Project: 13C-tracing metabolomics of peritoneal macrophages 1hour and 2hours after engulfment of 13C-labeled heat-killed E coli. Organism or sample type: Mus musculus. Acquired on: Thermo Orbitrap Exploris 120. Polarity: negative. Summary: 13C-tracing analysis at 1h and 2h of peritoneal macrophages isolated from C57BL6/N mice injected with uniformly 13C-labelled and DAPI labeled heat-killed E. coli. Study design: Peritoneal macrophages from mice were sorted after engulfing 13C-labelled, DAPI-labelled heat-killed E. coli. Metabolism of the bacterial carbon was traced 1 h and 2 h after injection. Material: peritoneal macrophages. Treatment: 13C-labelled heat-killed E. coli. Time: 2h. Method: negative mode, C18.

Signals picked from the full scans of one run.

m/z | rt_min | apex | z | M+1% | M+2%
847.565 | 3.01 | 8.5e4 | - | - | -
147.019 | 3.01 | 8.4e4 | - | - | -
561.438 | 3.02 | 3.4e5 | - | - | -
469.309 | 3.02 | 2.4e5 | - | - | -
495.318 | 3.02 | 2.3e5 | 1 | 43 | -
665.317 | 3.02 | 2.0e5 | - | - | -
407.061 | 3.02 | 1.2e5 | - | - | -
587.323 | 3.02 | 1.0e5 | - | - | -
168.989 | 3.02 | 1.0e5 | - | - | -
151.874 | 3.02 | 9.3e4 | - | - | -
65.170 | 3.02 | 9.1e4 | - | - | -
807.603 | 3.02 | 7.3e4 | - | - | -
511.473 | 3.02 | 5.3e5 | 1 | 36 | -
271.287 | 3.02 | 4.7e5 | - | - | -
138.890 | 3.02 | 3.1e5 | - | - | -
744.555 | 3.02 | 2.1e5 | 1 | 45 | -
301.239 | 3.02 | 2.0e5 | - | - | -
313.192 | 3.02 | 2.0e5 | - | - | -
591.334 | 3.02 | 1.9e5 | - | - | -
158.941 | 3.02 | 1.1e5 | - | - | -
349.073 | 3.02 | 9.2e4 | - | - | -
396.356 | 3.02 | 7.7e4 | - | - | -
65.059 | 3.03 | 3.7e5 | - | - | -
269.280 | 3.03 | 2.3e5 | - | - | -
471.274 | 3.03 | 1.7e5 | - | - | -
889.581 | 3.03 | 1.6e5 | - | - | -
601.582 | 3.03 | 1.4e5 | - | - | -
194.906 | 3.03 | 1.2e5 | - | - | -
515.388 | 3.03 | 1.2e5 | - | - | -
546.240 | 3.03 | 1.1e5 | - | - | -
174.887 | 3.03 | 9.9e4 | - | - | -
481.115 | 3.03 | 9.2e4 | - | - | -
725.495 | 3.03 | 9.0e4 | - | - | -
443.269 | 3.03 | 8.8e4 | - | - | -
781.474 | 3.03 | 8.5e4 | - | - | -
417.172 | 3.03 | 1.8e5 | - | - | -
766.517 | 3.03 | 1.2e5 | - | - | -
685.460 | 3.03 | 1.2e5 | - | - | -
180.034 | 3.03 | 9.1e4 | - | - | -
844.644 | 3.04 | 1.4e5 | - | - | -
